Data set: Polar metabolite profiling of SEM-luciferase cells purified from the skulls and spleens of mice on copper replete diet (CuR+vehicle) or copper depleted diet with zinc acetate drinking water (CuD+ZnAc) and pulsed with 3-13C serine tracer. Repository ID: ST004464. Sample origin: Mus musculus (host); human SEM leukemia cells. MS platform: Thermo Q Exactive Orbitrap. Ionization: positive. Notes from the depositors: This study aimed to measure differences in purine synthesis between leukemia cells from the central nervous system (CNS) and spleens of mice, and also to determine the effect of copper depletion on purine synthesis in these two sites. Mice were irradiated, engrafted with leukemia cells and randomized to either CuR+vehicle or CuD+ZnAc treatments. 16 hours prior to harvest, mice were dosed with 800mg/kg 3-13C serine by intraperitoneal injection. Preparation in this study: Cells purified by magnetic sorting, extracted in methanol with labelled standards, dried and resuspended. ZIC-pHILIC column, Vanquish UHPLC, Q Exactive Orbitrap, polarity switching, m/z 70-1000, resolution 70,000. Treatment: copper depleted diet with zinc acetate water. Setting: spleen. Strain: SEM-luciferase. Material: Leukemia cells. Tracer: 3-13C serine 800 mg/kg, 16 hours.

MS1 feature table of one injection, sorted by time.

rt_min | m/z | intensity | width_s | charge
6.81 | 172.115 | 9.6e4 | 17 | -
6.81 | 233.061 | 9.3e4 | 27 | -
6.81 | 102.091 | 8.5e4 | 12 | -
6.83 | 195.122 | 4.8e5 | 88 | -
6.83 | 687.949 | 2.9e5 | 32 | -
6.83 | 123.040 | 1.9e5 | 52 | -
6.83 | 200.127 | 1.5e5 | 64 | -
6.85 | 185.055 | 1.5e5 | 42 | -
6.85 | 113.071 | 1.4e5 | 31 | -
6.85 | 147.091 | 1.1e5 | 36 | -
6.85 | 416.326 | 1.1e5 | 32 | -
6.85 | 300.205 | 1.1e5 | 9 | -
6.85 | 393.084 | 1.0e5 | 21 | -
6.87 | 356.263 | 1.1e5 | 42 | -
6.89 | 365.089 | 2.5e5 | 54 | -
6.89 | 188.127 | 1.4e5 | 64 | -
6.89 | 184.132 | 1.2e5 | 35 | -
6.89 | 399.373 | 1.2e5 | 49 | -
6.89 | 789.589 | 1.1e5 | 8 | -
6.89 | 431.055 | 1.1e5 | 16 | -
6.89 | 746.573 | 1.0e5 | 12 | -
6.89 | 330.089 | 9.8e4 | 16 | -
6.89 | 261.061 | 9.5e4 | 19 | -
6.89 | 227.172 | 9.1e4 | 31 | -
6.91 | 247.052 | 4.9e5 | 31 | -
6.91 | 304.990 | 3.9e5 | 19 | -
6.91 | 318.992 | 3.0e5 | 21 | -
6.91 | 359.023 | 1.9e5 | 14 | -
6.91 | 298.991 | 1.7e5 | 28 | -
6.91 | 142.086 | 1.3e5 | 36 | -
6.91 | 178.158 | 1.2e5 | 46 | -
6.91 | 120.044 | 1.0e5 | 32 | -
6.91 | 131.085 | 1.0e5 | 8 | -
6.91 | 173.132 | 9.9e4 | 27 | -
6.93 | 211.017 | 2.7e5 | 27 | -
6.93 | 269.032 | 1.7e5 | 30 | -
6.93 | 218.984 | 1.2e5 | 20 | -
6.93 | 398.108 | 1.1e5 | 32 | -
6.93 | 357.198 | 9.5e4 | 21 | -
6.95 | 296.995 | 2.7e5 | 38 | -
6.95 | 321.995 | 1.8e5 | 21 | -
6.95 | 432.363 | 1.4e5 | 56 | -
6.95 | 148.982 | 1.3e5 | 19 | -
6.95 | 165.018 | 1.2e5 | 38 | -
6.95 | 300.990 | 9.4e4 | 9 | -
6.95 | 336.297 | 8.5e4 | 14 | -
6.97 | 366.957 | 1.9e5 | 22 | -
6.97 | 796.511 | 1.2e5 | 17 | -
6.97 | 129.102 | 1.2e5 | 25 | -
6.97 | 118.090 | 1.1e5 | 21 | -
6.97 | 267.076 | 1.1e5 | 34 | -
6.97 | 162.997 | 1.0e5 | 13 | -
6.98 | 354.067 | 4.1e5 | 16 | -
6.98 | 231.045 | 2.4e5 | 24 | -
6.98 | 428.115 | 1.0e5 | 17 | -
6.98 | 154.086 | 8.3e4 | 6 | -
7.00 | 249.054 | 3.1e5 | 16 | -
7.00 | 136.086 | 1.5e5 | 12 | -
7.00 | 113.023 | 1.5e5 | 14 | -
7.00 | 290.231 | 1.2e5 | 31 | -
7.00 | 294.072 | 9.5e4 | 14 | -
7.04 | 472.311 | 2.2e5 | 42 | -
7.04 | 224.974 | 1.6e5 | 23 | -
7.04 | 200.175 | 1.4e5 | 32 | -
7.04 | 650.434 | 1.3e5 | 54 | -
7.04 | 303.038 | 1.1e5 | 13 | -
7.04 | 214.142 | 8.9e4 | 27 | -
7.06 | 156.138 | 1.4e5 | 57 | -
7.06 | 193.053 | 1.3e5 | 19 | -
7.06 | 449.312 | 1.3e5 | 12 | -
7.06 | 331.030 | 1.3e5 | 10 | -
7.06 | 432.256 | 1.1e5 | 20 | -
7.06 | 158.081 | 1.0e5 | 27 | -
7.06 | 167.033 | 1.0e5 | 9 | -
7.06 | 326.994 | 9.9e4 | 10 | -
7.06 | 185.091 | 9.8e4 | 7 | -
7.06 | 312.264 | 9.5e4 | 12 | -
7.06 | 213.037 | 8.7e4 | 8 | -
7.06 | 152.106 | 8.4e4 | 8 | -
7.08 | 157.133 | 1.5e5 | 88 | -
7.08 | 244.148 | 1.4e5 | 60 | -
7.08 | 125.082 | 1.1e5 | 21 | -
7.10 | 324.276 | 9.5e4 | 8 | -
7.12 | 205.189 | 2.4e5 | 64 | -
7.12 | 309.029 | 2.3e5 | 59 | -
7.12 | 333.286 | 1.0e5 | 9 | -
7.14 | 237.191 | 1.8e5 | 64 | -
7.14 | 137.065 | 1.2e5 | 25 | -
7.14 | 845.411 | 1.1e5 | 36 | -
7.14 | 330.250 | 1.1e5 | 13 | -
7.14 | 207.046 | 1.0e5 | 9 | -
7.14 | 338.144 | 9.5e4 | 9 | -
7.16 | 435.194 | 2.5e5 | 82 | -
7.16 | 191.164 | 1.3e5 | 15 | -
7.16 | 144.101 | 8.2e4 | 16 | -
7.18 | 354.067 | 4.9e5 | 13 | -
7.18 | 326.075 | 2.0e5 | 23 | -
7.18 | 736.511 | 2.0e5 | 38 | -
7.18 | 256.169 | 1.3e5 | 95 | -
7.18 | 126.127 | 1.1e5 | 23 | -
7.18 | 318.074 | 1.0e5 | 7 | -
7.20 | 443.279 | 3.0e5 | 61 | -
7.20 | 429.264 | 2.7e5 | 60 | -
7.20 | 170.117 | 2.7e5 | 117 | -
7.20 | 290.259 | 2.4e5 | 99 | -
7.20 | 334.020 | 2.4e5 | 14 | -
7.20 | 157.169 | 2.3e5 | 75 | -
7.20 | 187.071 | 1.7e5 | 37 | -
7.20 | 386.143 | 1.7e5 | 57 | -
7.20 | 709.485 | 1.7e5 | 43 | -
7.20 | 114.110 | 1.7e5 | 79 | -
7.20 | 214.226 | 1.6e5 | 119 | -
7.20 | 135.101 | 1.5e5 | 66 | -
7.20 | 459.390 | 1.3e5 | 23 | -
7.20 | 240.191 | 1.1e5 | 25 | -
7.20 | 185.183 | 1.1e5 | 10 | -
7.20 | 439.357 | 1.1e5 | 35 | -
7.22 | 300.065 | 5.2e5 | 21 | -
7.22 | 259.043 | 5.0e5 | 18 | -
7.22 | 332.969 | 3.3e5 | 14 | -
7.22 | 368.297 | 1.8e5 | 84 | -
7.22 | 292.997 | 1.4e5 | 8 | -
7.22 | 457.295 | 1.4e5 | 45 | -
7.22 | 709.931 | 1.3e5 | 27 | -
7.22 | 199.143 | 1.2e5 | 46 | -
7.22 | 258.162 | 1.2e5 | 15 | -
7.22 | 483.379 | 1.0e5 | 34 | -
7.22 | 746.573 | 9.3e4 | 13 | -
7.24 | 291.002 | 5.2e5 | 15 | -
7.24 | 326.975 | 2.9e5 | 10 | -
7.24 | 334.966 | 2.8e5 | 16 | -
7.24 | 329.970 | 1.8e5 | 10 | -
7.24 | 87.091 | 1.6e5 | 66 | -
7.24 | 106.086 | 1.4e5 | 44 | -
7.25 | 117.113 | 5.1e5 | 15 | -
7.25 | 80.948 | 2.2e5 | 22 | -
7.25 | 328.970 | 2.0e5 | 10 | -
7.25 | 155.086 | 1.8e5 | 7 | -
7.25 | 132.101 | 1.3e5 | 7 | -
7.25 | 146.081 | 1.2e5 | 15 | -
7.25 | 312.982 | 1.1e5 | 5 | -
7.27 | 382.059 | 5.1e5 | 5 | -
7.27 | 396.373 | 4.7e5 | 18 | -
7.27 | 153.090 | 4.2e5 | 14 | -
7.27 | 117.138 | 3.5e5 | 71 | -
7.27 | 336.964 | 1.7e5 | 13 | -
7.29 | 152.047 | 2.5e5 | 91 | -
7.29 | 713.996 | 2.3e5 | 25 | -
7.29 | 262.084 | 2.3e5 | 21 | -
7.29 | 148.096 | 1.9e5 | 73 | -
7.29 | 343.279 | 1.9e5 | 71 | -
7.29 | 189.984 | 1.8e5 | 15 | -
7.29 | 221.000 | 1.7e5 | 13 | -
7.29 | 112.050 | 1.6e5 | 101 | -
7.29 | 219.094 | 1.6e5 | 8 | -
7.29 | 180.086 | 1.5e5 | 36 | -
7.29 | 143.081 | 1.3e5 | 15 | -
7.29 | 294.044 | 1.2e5 | 21 | -
7.29 | 431.055 | 1.0e5 | 12 | -
7.31 | 89.107 | 3.3e5 | 14 | -
7.31 | 118.065 | 2.5e5 | 92 | -
7.31 | 219.992 | 1.6e5 | 20 | -
7.31 | 210.183 | 1.4e5 | 44 | -
7.31 | 228.119 | 1.3e5 | 64 | -
7.31 | 200.016 | 1.3e5 | 6 | -
7.31 | 385.055 | 1.1e5 | 9 | -
7.33 | 239.135 | 5.2e5 | 23 | -
7.33 | 405.078 | 3.9e5 | 14 | -
7.33 | 387.071 | 3.9e5 | 45 | -
7.33 | 229.114 | 3.9e5 | 38 | -
7.33 | 343.028 | 2.8e5 | 9 | -
7.33 | 230.002 | 2.7e5 | 12 | -
7.33 | 164.055 | 2.5e5 | 59 | -
7.33 | 195.060 | 2.2e5 | 18 | -
7.33 | 162.075 | 2.0e5 | 45 | -
7.33 | 294.106 | 1.8e5 | 82 | -
7.33 | 207.046 | 1.7e5 | 7 | -
7.33 | 327.018 | 1.7e5 | 18 | -
7.33 | 289.993 | 1.6e5 | 34 | -
7.33 | 335.044 | 1.6e5 | 53 | -
7.33 | 219.054 | 1.4e5 | 64 | -
7.33 | 235.185 | 1.4e5 | 6 | -
7.33 | 196.096 | 1.3e5 | 59 | -
7.35 | 202.070 | 4.3e5 | 16 | -
7.35 | 303.057 | 3.7e5 | 14 | -
7.35 | 220.079 | 2.8e5 | 22 | -
7.35 | 173.055 | 2.6e5 | 20 | -
7.35 | 248.011 | 2.5e5 | 7 | -
7.35 | 269.203 | 1.8e5 | 72 | -
7.35 | 175.147 | 1.8e5 | 89 | -
7.35 | 160.096 | 1.7e5 | 50 | -
7.35 | 346.983 | 1.6e5 | 32 | -
7.35 | 227.135 | 1.6e5 | 45 | -
7.35 | 299.150 | 1.4e5 | 46 | -
7.35 | 242.059 | 1.4e5 | 6 | -
7.35 | 190.070 | 1.1e5 | 10 | -
7.37 | 342.989 | 5.3e5 | 21 | -
7.37 | 191.102 | 5.0e5 | 13 | -
7.37 | 276.186 | 4.9e5 | 55 | -
7.37 | 144.029 | 3.7e5 | 25 | -
7.37 | 347.081 | 2.7e5 | 46 | -
7.37 | 383.380 | 2.6e5 | 14 | -
7.37 | 113.023 | 2.4e5 | 31 | -
7.37 | 297.123 | 2.3e5 | 126 | -
7.37 | 233.022 | 2.3e5 | 8 | -
7.37 | 280.093 | 2.0e5 | 20 | -
7.37 | 345.027 | 2.0e5 | 14 | -
7.37 | 255.201 | 1.9e5 | 84 | -
7.37 | 119.085 | 1.9e5 | 112 | -
7.37 | 327.066 | 1.7e5 | 23 | -
7.37 | 178.070 | 1.7e5 | 11 | -
7.37 | 144.157 | 1.7e5 | 81 | -
7.37 | 245.188 | 1.7e5 | 83 | -
7.37 | 140.034 | 1.6e5 | 20 | -
7.37 | 156.101 | 1.6e5 | 83 | -
7.37 | 330.089 | 1.5e5 | 9 | -
7.37 | 199.021 | 1.3e5 | 7 | -
7.37 | 295.142 | 1.3e5 | 9 | -
7.39 | 717.989 | 4.6e5 | 39 | -
7.39 | 208.043 | 4.6e5 | 18 | -
7.39 | 357.065 | 3.7e5 | 22 | -
7.39 | 250.982 | 3.6e5 | 12 | -
7.39 | 344.986 | 3.1e5 | 39 | -
7.39 | 227.052 | 2.9e5 | 26 | -
7.39 | 340.992 | 2.4e5 | 38 | -
7.39 | 215.053 | 2.3e5 | 29 | -
7.39 | 418.939 | 2.1e5 | 11 | -
7.39 | 295.016 | 2.0e5 | 21 | -
7.39 | 282.269 | 2.0e5 | 29 | -
7.39 | 124.039 | 1.6e5 | 42 | -
7.39 | 158.081 | 1.2e5 | 12 | -
7.41 | 286.104 | 4.7e5 | 16 | -
7.41 | 715.992 | 4.1e5 | 39 | -
7.41 | 111.007 | 4.0e5 | 31 | -
7.41 | 719.986 | 4.0e5 | 39 | -
7.41 | 227.180 | 2.8e5 | 80 | -
7.41 | 401.047 | 2.4e5 | 18 | -
7.41 | 221.062 | 2.2e5 | 23 | -
7.41 | 194.084 | 2.0e5 | 51 | -
7.41 | 251.070 | 1.6e5 | 11 | -
7.41 | 283.069 | 1.4e5 | 21 | -
7.43 | 310.299 | 3.2e5 | 29 | -
7.43 | 256.257 | 2.1e5 | 28 | -
7.43 | 160.180 | 1.3e5 | 62 | -
7.45 | 183.995 | 1.7e5 | 12 | -
7.45 | 155.106 | 1.5e5 | 90 | -
7.45 | 503.982 | 1.2e5 | 10 | -
7.48 | 721.984 | 2.7e5 | 24 | -
7.48 | 157.012 | 1.4e5 | 13 | -
7.50 | 185.044 | 2.6e5 | 26 | -
7.50 | 298.028 | 2.5e5 | 22 | -
7.50 | 128.070 | 2.4e5 | 125 | -
7.50 | 418.530 | 2.3e5 | 21 | -
7.50 | 128.034 | 2.1e5 | 40 | -
7.50 | 116.143 | 1.9e5 | 55 | -
7.50 | 337.315 | 1.6e5 | 15 | -
7.50 | 326.975 | 1.5e5 | 11 | -
7.50 | 237.191 | 1.3e5 | 15 | -
7.52 | 293.029 | 3.1e5 | 13 | -
7.52 | 329.027 | 2.8e5 | 11 | -
7.52 | 253.086 | 2.5e5 | 25 | -
7.52 | 267.188 | 1.8e5 | 66 | -
7.52 | 222.109 | 1.7e5 | 104 | -
7.52 | 318.082 | 1.5e5 | 13 | -
7.52 | 340.071 | 1.4e5 | 13 | -
7.52 | 402.053 | 1.4e5 | 7 | -
7.52 | 295.024 | 1.2e5 | 7 | -
7.52 | 91.713 | 1.1e5 | 11 | -
7.52 | 120.044 | 1.1e5 | 7 | -
7.54 | 361.937 | 5.0e5 | 13 | -
7.54 | 662.026 | 4.4e5 | 24 | -
7.54 | 114.115 | 2.5e5 | 40 | -
7.54 | 143.081 | 2.1e5 | 16 | -
7.54 | 320.056 | 1.8e5 | 9 | -
7.56 | 235.104 | 5.2e5 | 13 | -
7.56 | 143.033 | 4.5e5 | 30 | -
7.56 | 230.042 | 3.8e5 | 32 | -
7.56 | 876.043 | 3.7e5 | 22 | -
7.56 | 875.043 | 3.4e5 | 22 | -
7.56 | 97.076 | 2.9e5 | 17 | -
7.56 | 133.068 | 2.3e5 | 22 | -
7.56 | 325.964 | 2.2e5 | 15 | -
7.56 | 105.090 | 1.6e5 | 21 | -
7.56 | 210.195 | 1.4e5 | 6 | -
7.56 | 115.050 | 1.3e5 | 16 | -
7.58 | 656.035 | 3.4e5 | 28 | -
7.58 | 234.992 | 2.6e5 | 21 | -
7.58 | 325.974 | 2.0e5 | 10 | -
7.58 | 183.034 | 1.4e5 | 20 | -
7.60 | 412.095 | 3.6e5 | 10 | -
7.60 | 498.027 | 2.2e5 | 10 | -
7.60 | 512.382 | 1.0e5 | 9 | -
7.62 | 129.018 | 5.2e5 | 21 | -
7.62 | 79.005 | 5.2e5 | 26 | -
7.62 | 79.449 | 4.9e5 | 26 | -
7.62 | 445.028 | 4.7e5 | 22 | -
7.62 | 447.025 | 4.5e5 | 22 | -
7.62 | 505.018 | 4.2e5 | 25 | -
7.62 | 79.673 | 3.4e5 | 26 | -
7.62 | 341.028 | 3.2e5 | 26 | -
7.62 | 78.785 | 3.1e5 | 26 | -
7.62 | 581.960 | 3.0e5 | 17 | -
7.62 | 79.671 | 2.9e5 | 26 | -
7.62 | 337.037 | 2.7e5 | 26 | -
7.62 | 604.030 | 2.5e5 | 21 | -
7.62 | 78.784 | 2.4e5 | 26 | -
7.62 | 449.022 | 2.3e5 | 15 | -
7.62 | 167.033 | 2.3e5 | 31 | -
7.62 | 331.033 | 2.1e5 | 10 | -
7.62 | 150.127 | 1.5e5 | 114 | -
7.62 | 79.894 | 1.5e5 | 16 | -
7.62 | 321.301 | 1.4e5 | 8 | -
7.62 | 228.228 | 1.3e5 | 15 | -
7.64 | 606.026 | 5.5e5 | 14 | -
7.64 | 339.032 | 5.2e5 | 25 | -
7.64 | 873.046 | 5.0e5 | 18 | -
7.64 | 872.049 | 4.5e5 | 23 | -
7.64 | 362.067 | 4.5e5 | 18 | -
7.64 | 723.019 | 4.1e5 | 24 | -
7.64 | 443.143 | 3.1e5 | 17 | -
7.64 | 234.036 | 2.9e5 | 24 | -
7.64 | 290.125 | 2.4e5 | 16 | -
7.64 | 133.073 | 2.3e5 | 16 | -
7.64 | 310.099 | 2.2e5 | 63 | -
7.64 | 549.030 | 2.2e5 | 15 | -
7.64 | 95.012 | 2.2e5 | 17 | -
7.64 | 557.019 | 2.2e5 | 6 | -
7.64 | 219.054 | 1.6e5 | 6 | -
7.64 | 364.533 | 1.5e5 | 10 | -
7.64 | 597.954 | 1.4e5 | 6 | -
7.64 | 733.963 | 1.4e5 | 8 | -
7.64 | 311.537 | 1.3e5 | 10 | -
7.64 | 123.099 | 1.3e5 | 15 | -
7.64 | 194.069 | 1.2e5 | 15 | -
7.66 | 877.040 | 2.8e5 | 22 | 1
7.66 | 417.533 | 1.7e5 | 14 | -
7.68 | 137.065 | 1.4e5 | 6 | -
7.70 | 603.029 | 4.6e5 | 25 | -
7.70 | 871.049 | 3.5e5 | 22 | -
7.70 | 159.076 | 2.9e5 | 15 | -
7.70 | 664.023 | 2.5e5 | 25 | -
7.70 | 215.064 | 2.5e5 | 32 | -
7.70 | 86.060 | 2.5e5 | 29 | -
7.70 | 139.038 | 1.6e5 | 24 | -
7.70 | 156.101 | 1.3e5 | 5 | -
7.71 | 397.022 | 4.4e5 | 26 | -
7.71 | 409.055 | 4.0e5 | 25 | -
7.71 | 452.019 | 3.6e5 | 23 | -
7.71 | 819.042 | 2.8e5 | 9 | -
7.71 | 88.063 | 2.1e5 | 31 | -
7.71 | 708.041 | 2.1e5 | 25 | -
7.71 | 419.529 | 2.0e5 | 18 | -
7.71 | 611.020 | 1.9e5 | 18 | -
7.71 | 392.031 | 1.9e5 | 10 | -
7.71 | 500.024 | 1.8e5 | 24 | -
7.71 | 79.893 | 1.2e5 | 17 | -
7.73 | 112.075 | 1.6e5 | 37 | -
7.73 | 712.534 | 1.6e5 | 9 | -
7.73 | 71.037 | 1.3e5 | 14 | -
7.75 | 288.045 | 5.1e5 | 7 | -
7.75 | 141.018 | 5.1e5 | 22 | -
7.75 | 165.018 | 2.3e5 | 41 | -
7.75 | 181.049 | 2.1e5 | 9 | -
7.75 | 218.063 | 1.8e5 | 28 | -
7.75 | 196.060 | 1.8e5 | 25 | -
7.75 | 216.084 | 1.7e5 | 17 | -
7.75 | 214.069 | 1.4e5 | 9 | -
7.75 | 228.104 | 1.4e5 | 6 | -
7.77 | 199.059 | 5.5e5 | 7 | -
7.77 | 197.044 | 4.8e5 | 9 | -
7.77 | 149.044 | 4.7e5 | 6 | -
7.77 | 194.065 | 4.5e5 | 23 | -
7.77 | 368.080 | 3.4e5 | 11 | -
7.77 | 720.022 | 3.3e5 | 31 | -
7.77 | 370.115 | 3.1e5 | 8 | -
7.77 | 279.062 | 2.8e5 | 32 | -
7.77 | 167.092 | 2.1e5 | 18 | -
7.77 | 144.138 | 1.8e5 | 46 | -
7.77 | 324.079 | 1.7e5 | 8 | -
7.77 | 426.101 | 1.6e5 | 39 | -
7.77 | 294.100 | 1.5e5 | 13 | -
7.77 | 129.102 | 1.5e5 | 7 | -
7.77 | 260.069 | 1.4e5 | 10 | -
7.77 | 257.992 | 1.4e5 | 7 | -
7.77 | 283.069 | 1.3e5 | 6 | -
7.77 | 196.096 | 1.3e5 | 25 | -
7.77 | 271.036 | 1.3e5 | 10 | -
7.77 | 199.143 | 1.2e5 | 10 | -
7.79 | 582.955 | 4.9e5 | 18 | -
7.79 | 259.100 | 3.4e5 | 16 | -
7.79 | 74.060 | 3.4e5 | 22 | -
7.79 | 207.046 | 2.7e5 | 41 | -
7.79 | 124.072 | 2.6e5 | 11 | -
7.79 | 249.055 | 2.5e5 | 9 | -
7.79 | 199.020 | 2.3e5 | 9 | -
7.79 | 168.065 | 1.9e5 | 145 | -
7.79 | 440.918 | 1.9e5 | 18 | -
7.79 | 432.118 | 1.7e5 | 6 | -
7.79 | 136.112 | 1.7e5 | 45 | -
7.79 | 268.029 | 1.5e5 | 8 | -
